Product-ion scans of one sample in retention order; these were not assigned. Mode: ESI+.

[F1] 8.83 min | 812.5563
87.0432 100
203.1261 31
417.2497 30
809.5615 28
153.0899 27
233.1744 27
283.2649 25
455.3763 24
145.0822 22
184.8849 22
342.1941 22
341.1952 21
453.3208 21
133.0860 21
227.1277 21
244.1661 21
715.5751 20
437.2562 19
52.9086 19
97.0740 19
214.1330 19
757.5516 19
331.1845 18
371.2497 17
791.5294 17
97.0995 17
531.2480 17
147.1331 17

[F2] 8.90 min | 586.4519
411.3601 100
412.3630 35
329.2065 26
319.1897 10
305.1716 10
303.1579 9
117.0932 9
227.1952 9
127.0743 6
275.1280 6
193.1281 6
394.3602 6
301.1516 6
177.1713 5
213.1165 5
299.1631 5
317.1752 5
108.0517 5
162.9075 5
249.1044 5
393.9821 5
409.2665 5
79.0546 5
583.3749 5
107.0871 5
215.1542 5
265.1877 5
103.0556 5

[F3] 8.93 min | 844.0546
844.0574 100
87.0433 33
841.5802 16
227.2020 11
515.3189 10
341.1950 9
765.4959 9
117.0922 8
255.1523 7
417.2510 7
631.3976 7
200.1240 7
203.1265 7
842.1050 7
167.1104 6
586.3544 6
533.3381 6
840.5565 6
81.0334 6
842.0570 6
399.2859 6
258.1620 6
319.2183 6
840.0896 5
763.4971 5
820.5640 5
131.0652 5
134.0873 5

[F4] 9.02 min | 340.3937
340.3939 100
125.0175 6
112.0418 6
210.1104 5
255.1599 5
147.0463 5
338.3381 4

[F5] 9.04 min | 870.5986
87.0433 100
203.1284 59
117.0908 31
261.1702 29
870.6019 28
417.2470 24
233.1762 20
591.3629 18
643.4358 17
866.6114 14
868.6228 13
229.1406 13
867.5898 12
162.0623 12
457.2764 12
601.4581 11
649.4108 11
319.2084 11
359.2086 11
262.1664 10
341.1984 10
476.2923 10
563.4377 10
145.0790 10
215.1602 10
234.1776 10
133.0906 9
707.4710 9

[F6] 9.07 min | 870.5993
870.5982 100
87.0431 58
203.1279 58
613.4020 24
261.1701 23
175.1304 20
475.2853 20
417.2463 19
227.2036 17
359.1998 17
229.1440 17
145.0853 17
867.5976 17
533.3321 16
341.1992 14
707.4597 14
176.1379 13
591.3697 13
319.2151 13
823.5320 13
868.6158 13
200.1217 12
233.1746 10
853.5866 10
149.0950 10
457.2794 10
287.1818 10
515.3233 9

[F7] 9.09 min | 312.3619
312.3626 100
211.2086 8
145.0966 8
186.1082 7
123.0457 7
188.0830 7
107.0459 7
144.0789 7
181.0813 5

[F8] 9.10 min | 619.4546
619.4540 100
540.0050 42
363.2126 20
558.0122 17
617.4720 16
616.5823 14
477.9880 13
617.4330 12
475.9899 11
333.2007 9
478.9960 9
277.1400 8
412.3718 8
227.1995 8
361.2302 8
455.9876 8
393.9697 7
415.9692 7
211.0918 7
248.9190 7
333.9466 7
331.9529 7
209.0816 6
413.9819 6
372.0062 5
263.1658 5
395.9626 5
334.2062 5

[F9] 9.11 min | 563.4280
563.4272 100
561.3312 16
561.4013 9
282.2799 8
561.3654 7
515.3161 7
167.1078 6
560.5109 6
299.3023 6
279.1580 5
310.3106 5
309.3262 5
560.9025 5
560.3929 5
159.1071 5
281.2928 5
177.0909 5
203.1458 5
56.9282 5
121.1050 4
173.0970 4
269.8257 4
276.1604 4
120.9999 4
517.3781 4
209.1731 4
277.1765 4
398.1936 4

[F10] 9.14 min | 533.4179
533.4160 100
282.2806 16
531.3921 12
287.1784 10
409.2411 10
281.2963 9
275.2106 9
192.1193 9
190.0217 8
393.3525 8
205.1201 6
299.3073 6
249.1480 6
147.1149 6

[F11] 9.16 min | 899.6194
87.0434 100
203.1287 97
899.6218 74
117.0899 42
200.1223 36
897.5956 34
417.2450 33
261.1664 30
399.2321 27
115.0750 26
591.3687 26
341.1908 26
255.1600 24
255.2331 24
157.1246 23
204.1327 22
283.2622 22
706.4851 21
311.2975 20
823.5358 19
221.1398 19
673.5091 18
175.1326 18
233.1745 18
319.2064 18
596.4328 17
897.6627 17
895.6091 17

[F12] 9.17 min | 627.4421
211.0923 100
345.2032 98
317.1717 94
373.2347 94
175.1355 91
359.2249 87
133.0862 79
372.2583 69
117.0905 68
291.2131 63
355.0741 63
341.2040 61
313.1385 59
623.8597 59
411.3522 57
318.1800 54
215.1496 52
343.1813 52
389.2544 52
625.4659 49
212.0969 47
147.1115 46
470.3742 46
624.0268 46
625.3152 44
168.1032 43
261.1754 43
285.0093 43

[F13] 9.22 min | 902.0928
902.0975 100
87.0437 29
899.6208 23
203.1302 21
283.2620 15
227.2007 13
898.6784 9
229.1453 8
765.4970 8
707.4603 7
311.2950 7
233.1769 7
255.2308 6
204.1310 6
417.2426 6
197.1170 6
263.1591 6
345.2166 6
900.1113 6
399.2404 5
527.3926 5
643.4455 5
881.6315 5
159.1146 5
360.2057 5
319.2135 5
475.2916 5
491.3391 5

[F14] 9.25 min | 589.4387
589.4388 100
587.5482 21
587.4252 18
347.2157 13
305.1692 13
255.2289 9
275.1232 9
348.2194 8
317.2426 7
333.1867 7
487.3271 7
458.3248 6
159.1170 6
243.1774 6
255.9490 6
276.1288 6
369.2033 6
296.1530 6
319.2818 6
183.0669 6
184.8793 6
263.1592 6
304.1572 6
170.9524 6
181.0489 6
241.0146 6
277.1289 6
303.1473 6

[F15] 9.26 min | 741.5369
741.5430 100
485.2880 32
177.1134 10
227.1966 9
486.2949 8
739.5183 7
739.4685 6
319.1893 6
417.2459 6
648.1093 5
166.1001 5
255.2303 5
706.9655 5
381.2345 5
416.2763 5
55.9497 4
460.2256 4
533.3220 4
108.1157 4
199.1013 4
254.0537 4
643.5191 4
736.1500 4
77.0045 4
406.8872 4
534.5691 4
536.4032 4
183.0972 4

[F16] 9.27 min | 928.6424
87.0439 100
203.1257 70
227.1962 69
928.6398 68
145.0821 33
175.1325 32
233.1758 31
417.2412 31
117.0897 30
200.1185 30
925.1006 29
341.1906 28
359.1918 24
319.1846 23
234.1787 22
447.2944 22
283.2652 20
925.6511 20
372.2363 20
515.3382 19
115.0783 19
320.2164 19
389.1935 19
445.2667 19
229.1080 18
235.1763 18
284.7063 18
531.2913 18

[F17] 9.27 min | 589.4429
589.4408 100
587.5486 20
305.1768 10
279.1537 8
587.4143 7
255.2326 6
331.2314 6
347.2177 5
277.1448 5
281.1656 5
275.1247 5
327.3528 5
395.3728 5
333.2074 4
424.1345 4
195.1048 4
185.8853 4
201.1296 4
501.3030 4
175.1122 4
202.1193 4
278.1411 4
377.2147 4
276.1295 4
543.3392 4
303.1978 4
310.3102 4
587.4633 3

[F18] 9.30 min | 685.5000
401.2308 100
685.5003 61
402.2306 20
431.2715 15
683.4762 10
403.2420 8
109.0621 8
399.2119 8
433.2596 7
429.2609 7
347.2164 7
401.2928 7
377.2263 7
375.2091 6
383.2050 6
227.1275 6
283.2669 6
153.0911 6
199.1128 6
683.4277 5
670.5161 5
253.9460 5
111.0867 5
189.1086 5
501.2679 5
353.1727 5
129.0530 5
295.8963 5

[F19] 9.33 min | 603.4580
347.2188 100
603.4578 41
227.2020 26
348.2244 18
319.1906 15
601.4434 13
345.2085 12
293.1738 10
320.1927 9
210.9916 8
305.1748 7
255.0071 6
259.1676 6
279.1460 6
375.1702 6
137.0553 6
263.1628 6
351.2219 6
589.4302 6
601.5245 6
87.0462 6
225.1676 6
345.1723 6
601.3974 5
348.3179 5
320.1393 4
348.1900 4
349.2173 4

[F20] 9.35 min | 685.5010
401.2303 100
685.4985 47
402.2336 25
403.2381 10
431.2781 9
429.2624 8
683.4761 8
239.1020 7
167.0642 6
317.8841 6
263.9579 5
133.0999 5
123.0414 5
295.8896 5
405.2476 5
158.9741 4
283.1699 4
359.0301 4
682.5228 4
87.0425 4
195.1008 4
399.2195 4
305.1587 4
357.0871 4
430.1081 3
115.0743 3
281.0993 3
639.4800 3

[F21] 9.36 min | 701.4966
701.4937 100
447.2711 83
699.4707 71
699.5300 54
445.2583 45
699.5394 43
698.9615 39
131.0346 36
341.1909 34
443.2725 34
418.2329 32
189.0758 30
177.1582 29
289.1036 29
377.2252 29
168.0954 28
198.1166 28
645.4261 28
90.0633 26
123.0767 26
297.2202 26
679.4672 26
144.0766 25
229.2109 25
301.2196 25
297.1585 24
415.2042 24
471.3259 24

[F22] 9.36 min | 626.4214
317.1745 100
347.2184 22
183.1030 22
195.1040 21
318.1810 17
87.0443 17
153.0905 17
195.9695 14
315.1584 14
345.1994 14
343.1906 13
623.5284 12
623.0320 11
141.0900 10
287.2021 10
177.0919 9
141.1349 9
213.1108 9
285.2783 9
307.1623 9
319.2610 9
185.1315 8
541.0290 8
475.2988 8
624.0278 8
149.0939 8
277.1813 8
345.2403 8

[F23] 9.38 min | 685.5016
401.2302 100
685.4990 39
402.2331 28
403.2425 10
683.4809 7
431.2798 7
215.1369 5
399.2123 5
418.9958 4
390.2212 4
113.0580 4
195.0970 4
233.1150 4
249.1060 4
682.4283 4
359.0314 3
432.2802 3
647.3453 3
225.0460 3
429.2574 3
267.1178 3
269.1395 3
361.0268 3
514.2609 3
597.3962 3
272.1799 3
134.0805 3
400.2057 3

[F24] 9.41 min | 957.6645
957.6726 100
203.1279 76
87.0436 73
261.1674 34
233.1725 32
955.6848 30
163.0982 30
204.1318 30
955.1824 30
679.4877 29
955.6249 28
262.1702 27
287.1783 26
217.1187 25
200.1190 24
255.1581 24
183.1398 23
102.0735 23
175.1304 23
115.0776 22
153.0788 22
195.1453 22
205.1347 22
234.1221 22
417.2545 22
267.1403 22
503.1512 22
647.3886 22

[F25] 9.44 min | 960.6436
960.6420 100
203.1273 38
87.0434 38
475.2848 35
261.1699 32
957.6692 23
958.1572 18
429.3001 17
200.1202 17
958.6831 17
117.0888 14
882.5776 14
957.1569 14
958.6259 13
922.6127 12
417.2473 11
151.0699 10
207.1417 10
709.4620 10
177.1421 9
430.2841 9
517.4109 9
185.1313 9
515.3235 9
517.2659 9
145.0815 9
422.2584 9
97.0229 8

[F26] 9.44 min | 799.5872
799.5880 100
227.1987 20
796.8416 19
797.5745 19
797.3520 19
797.8420 14
503.2908 14
295.9016 12
797.4260 12
545.3313 11
315.2043 10
331.1942 10
796.3386 10
490.2845 10
514.4030 10
190.0215 9
513.3248 9
612.4760 9
263.1678 9
391.2302 9
501.2803 9
514.3204 9
147.0099 9
443.3508 9
153.1009 8
431.2968 8
173.1284 8
228.1295 8

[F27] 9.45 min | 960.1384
960.1410 100
87.0429 21
957.6599 21
203.1292 19
417.2477 12
233.1737 12
515.3159 9
649.4142 9
341.1940 8
145.0841 8
319.2043 8
359.1960 8
534.3347 8
958.1728 7
573.3513 7
766.5031 7
488.3243 7
939.6298 7
261.1640 6
318.8801 6
475.2861 6
476.2962 6
513.3422 6
645.4761 6
957.7546 6
230.1584 6
316.7110 6
200.1205 6

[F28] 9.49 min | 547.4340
263.1619 100
547.4352 24
264.1657 15
281.1740 4
298.3475 4
101.0748 3
545.4186 3
158.9651 2
265.1671 2
149.1231 2
369.2729 2

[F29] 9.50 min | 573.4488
233.1138 100
573.4467 24
263.1649 13
234.1164 11
291.1928 9
251.1314 7
227.2020 7
289.1840 6
233.0824 6
571.4344 6
571.5142 5
195.0786 5
138.0691 5
199.0848 4
123.0812 4
253.8954 4
264.1608 4
527.3657 4
397.1058 4
131.0220 4
191.0333 4
249.1014 4
299.1219 4
459.2512 4
338.1163 4
488.4261 4
292.1833 4
261.1490 4

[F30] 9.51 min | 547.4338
263.1626 100
264.1646 22
547.4338 20
217.1208 3
135.1166 3
101.0718 3
265.1640 3
107.0863 2

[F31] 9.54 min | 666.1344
664.4813 100
663.4963 93
175.1307 62
383.2154 59
87.0424 54
233.1741 54
385.2339 53
313.2047 52
255.1519 51
295.8946 51
429.2790 50
368.9522 49
189.1416 47
663.4002 47
351.7299 46
331.2050 45
546.3726 45
426.8999 43
95.0850 41
199.1523 41
663.7886 40
103.0739 39
151.0309 39
640.4032 39

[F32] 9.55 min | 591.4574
591.4597 100
588.5579 16
589.4441 13
589.3698 12
197.0780 10
310.3134 10
311.3139 9
386.9725 9
225.1080 8
589.7013 8
333.2021 8
238.1115 8
179.1064 7
250.1492 7
287.1719 7
368.9382 7
152.9705 7
334.2049 7
493.6819 7
556.4811 7
277.1820 7
373.2558 7
263.1713 6
90.9785 6
195.9697 6
218.9066 6
343.8234 6
371.0967 6

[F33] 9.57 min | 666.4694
203.1296 100
175.1334 73
663.4885 67
183.0980 65
409.2654 63
341.1918 53
664.4784 52
475.2814 50
117.0910 49
447.2939 49
213.9875 43
87.0423 42
313.2064 42
385.2338 42
283.2603 41
457.2773 41
233.1745 39
317.8842 38
467.3524 38
531.3288 38
539.3491 36
173.1364 35
268.1210 35

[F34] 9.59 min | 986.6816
203.1279 100
87.0427 74
986.6791 66
117.0894 46
175.1310 44
261.1727 38
233.1758 35
747.4906 26
99.0796 25
984.1949 25
765.4912 24
319.2092 22
983.7004 22
188.1102 19
515.3078 18
566.3277 18
255.2327 18
291.1945 18
227.2048 17
215.1482 16
146.0903 16
204.1329 16
679.4767 15
118.0952 15
221.1336 15
417.2495 15
475.2927 15
563.3791 15

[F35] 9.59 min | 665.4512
291.2217 100
175.1314 91
496.3269 89
385.2351 86
409.2712 86
389.2448 82
663.5226 77
429.2890 74
203.1267 73
564.3627 66
663.4814 66
211.0883 65
341.1896 64
87.0420 62
533.3234 54
197.1113 53
351.2292 53
399.2491 53
100.0832 51
197.1532 51
207.1396 51
249.1486 51
311.2955 51
115.0754 50
295.1703 50
647.9067 50

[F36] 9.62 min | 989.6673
989.6626 100
227.2009 45
203.1278 29
987.6909 28
986.6819 26
233.1733 20
987.1859 19
87.0445 19
258.1631 14
986.1740 14
221.1333 12
341.2032 11
354.2320 11
707.4495 11
261.1724 11
534.3227 11
429.2855 11
200.1180 10
360.2278 10
145.0851 9
455.2514 9
99.0827 9
229.1419 9
287.1854 9
291.1534 9
319.2222 9
305.9342 9
910.5893 9

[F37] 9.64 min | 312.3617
312.3616 100
148.0862 7
229.1019 7
139.0509 7
151.0110 7
253.1469 5

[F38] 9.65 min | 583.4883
583.4883 100
581.4731 6
317.8840 5
163.1132 5
255.2326 5
531.2589 5
181.0328 4
191.0054 4
581.2650 4
233.1071 4
308.8848 4
331.2231 4
263.9599 4
368.9301 4
581.4195 4
581.3057 3
234.0358 3

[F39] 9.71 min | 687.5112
431.2766 100
687.5178 92
685.4380 43
684.5606 26
432.2856 24
403.2411 24
685.5124 24
401.2277 21
377.2309 19
375.2181 18
684.4496 17
389.2387 16
338.9885 16
313.1999 15
431.2300 15
685.7892 15
684.5187 15
409.7693 14
88.0487 14
291.2241 14
437.2735 14
447.2865 14
646.4227 13
666.7783 13
247.8270 13
345.2055 13
540.4152 13
329.1539 12

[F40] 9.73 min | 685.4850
431.2767 100
683.5430 67
117.0898 46
87.0416 46
371.2452 46
429.2746 46
341.1936 37
399.2160 35
189.1304 35
387.2384 34
375.2072 34
417.2491 31
679.4595 30
261.1747 29
621.4224 29
467.2966 29
475.2802 29
255.1634 28
445.2774 27
233.1767 26
682.4576 26
207.1354 25
363.2521 25
365.2386 25
447.2943 25
175.1313 24

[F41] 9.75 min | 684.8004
431.2762 100
87.0440 21
533.3279 20
591.3698 17
151.1098 16
327.2289 16
175.1337 15
671.1053 15
407.3015 14
331.2036 14
432.2773 14
291.2194 14
375.2208 14
203.1260 13
200.1257 13
227.1996 13
417.2538 13
345.2013 12
399.2418 12
475.2881 12
209.1485 12
282.8816 12
385.2374 12
403.2392 12

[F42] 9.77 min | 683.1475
87.0428 100
681.5244 83
389.2436 56
431.2751 49
387.2261 45
679.4622 44
203.1310 43
671.4706 43
139.0700 42
359.2061 42
515.3206 41
227.2024 40
417.2398 40
655.4380 39
530.8514 38
621.4166 38
233.1732 36
554.3615 36
380.2248 36
591.3709 36
394.7425 35
322.2032 34
475.2907 34
234.1729 33
574.3911 33

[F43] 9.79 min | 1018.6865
1018.6869 100
203.1261 56
87.0423 49
261.1671 43
1016.7175 38
417.2478 35
476.2977 32
255.2330 30
1016.6720 29
341.1937 28
1015.7003 28
1016.2097 27
203.0862 25
133.0815 24
145.0884 24
184.8877 23
589.3499 22
258.1588 22
719.5018 21
829.4644 21
197.1143 21
219.0598 20
857.5144 20
175.1353 20
279.1860 20
319.2182 20
509.3122 20
318.1446 19

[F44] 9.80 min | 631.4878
347.2195 100
631.4885 13
348.2203 12
629.4964 6
317.1694 5
347.1703 5
629.4283 4
345.2020 4
346.2421 4
628.7374 4
194.0810 4
323.9315 4
590.0483 4
158.9575 4
150.1386 4
283.2632 4
349.2222 3
263.2386 3
99.0657 3
363.2923 3
425.9532 3
215.9931 3
471.4071 3
377.1549 3
467.2698 3
271.1142 3
147.0116 3
255.2317 3

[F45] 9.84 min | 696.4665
696.4650 100
87.0443 12
233.1727 12
472.8051 10
317.1718 10
411.2551 10
200.9338 10
215.0710 10
277.1928 10
353.1613 10
436.9480 10
467.8040 10
588.0236 10
115.0720 9
151.9842 9
255.2119 9
275.9178 9
408.9105 9
463.2452 9
439.7999 9
117.0902 8
163.1159 8
199.0115 8
203.1305 8
266.0183 8
631.5173 8
693.4384 8
139.0910 8

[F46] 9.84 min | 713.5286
401.2301 100
713.5304 45
402.2355 39
431.2761 25
711.5066 20
403.2364 16
449.2932 12
233.1483 11
429.2637 10
432.2703 9
105.0667 9
179.1089 9
214.9701 9
124.0794 8
429.2339 8
576.8497 8
711.5684 8
380.9703 8
217.0423 8
364.0255 8
330.9442 8
341.1510 8
459.2698 8
163.1057 8
601.2076 8
295.8996 7
351.0537 7
696.5574 7

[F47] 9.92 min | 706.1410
706.1380 100
203.1300 17
208.1406 15
117.0905 14
361.2348 13
690.1452 13
703.5347 11
539.3508 10
291.2187 10
690.4594 9
317.8770 9
417.2466 9
385.7512 9
429.2758 9
87.0464 9
540.3363 9
687.1247 9
197.9736 8
559.3807 8
583.4146 8
555.2557 8
295.8948 8
313.8930 8
362.9401 8
405.2867 8
641.4406 8
177.1290 8
287.1852 8

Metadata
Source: Homo sapiens
Instrument: maXis
Preparation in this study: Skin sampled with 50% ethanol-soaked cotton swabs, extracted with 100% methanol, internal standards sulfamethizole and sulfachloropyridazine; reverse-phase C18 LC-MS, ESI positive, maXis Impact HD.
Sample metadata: time: clinic visit; clinical group: transplant recipients, chronic illness; material: hand skin swab; treatment: immunosuppressant therapy after organ transplant; side: Right; extract: methanol 100%; method: reverse phase C18, ESI positive, maXis Impact HD
Dataset: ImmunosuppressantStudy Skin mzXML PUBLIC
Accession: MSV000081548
